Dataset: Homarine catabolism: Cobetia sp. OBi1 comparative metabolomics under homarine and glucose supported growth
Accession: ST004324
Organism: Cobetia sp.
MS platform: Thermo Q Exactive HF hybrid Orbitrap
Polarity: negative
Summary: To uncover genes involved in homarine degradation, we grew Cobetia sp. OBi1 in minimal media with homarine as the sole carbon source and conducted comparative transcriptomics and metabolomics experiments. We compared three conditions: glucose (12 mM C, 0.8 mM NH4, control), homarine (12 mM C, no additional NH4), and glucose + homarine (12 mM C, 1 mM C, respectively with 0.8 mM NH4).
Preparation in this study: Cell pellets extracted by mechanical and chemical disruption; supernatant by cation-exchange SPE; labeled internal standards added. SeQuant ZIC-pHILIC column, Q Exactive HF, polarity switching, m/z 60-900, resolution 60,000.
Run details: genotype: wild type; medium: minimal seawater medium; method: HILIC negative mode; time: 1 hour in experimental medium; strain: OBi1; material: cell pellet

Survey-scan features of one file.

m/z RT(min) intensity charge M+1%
182.028 0.05 4.7e6 - -
212.075 0.07 1.7e8 1 10
210.059 0.07 4.3e7 1 11
226.054 0.07 6.4e6 1 11
141.001 0.07 5.7e6 1 6
184.007 0.07 3.5e6 1 9
228.070 0.07 1.3e6 1 11
242.049 0.07 3.1e5 - -
224.038 0.07 3.0e5 - -
198.022 0.07 3.0e5 - -
85.998 0.08 7.4e7 - -
61.987 0.08 5.0e7 - -
66.009 0.08 1.3e7 - -
72.992 0.08 9.9e5 - -
80.964 0.10 5.9e6 - -
116.927 0.10 4.8e6 - -
106.040 0.10 3.9e6 - -
109.040 0.10 1.9e6 1 5
83.024 0.10 1.8e6 - -
85.028 0.10 1.5e6 - -
107.035 0.10 1.1e6 - -
101.023 0.10 9.7e5 - -
75.008 0.10 8.6e5 - -
88.003 0.10 7.6e5 - -
94.992 0.10 7.6e5 - -
132.056 0.10 6.9e5 - -
98.024 0.10 6.8e5 - -
68.013 0.10 6.7e5 - -
146.965 0.10 5.8e5 - -
87.008 0.10 5.4e5 - -
145.051 0.10 4.4e5 - -
115.003 0.10 4.2e5 - -
82.029 0.10 3.6e5 - -
88.987 0.10 3.5e5 - -
100.003 0.10 3.4e5 - -
148.051 0.10 3.3e5 - -
87.019 0.10 3.1e5 - -
120.056 0.10 3.1e5 - -
96.008 0.10 3.0e5 - -
96.959 0.13 6.3e6 - -
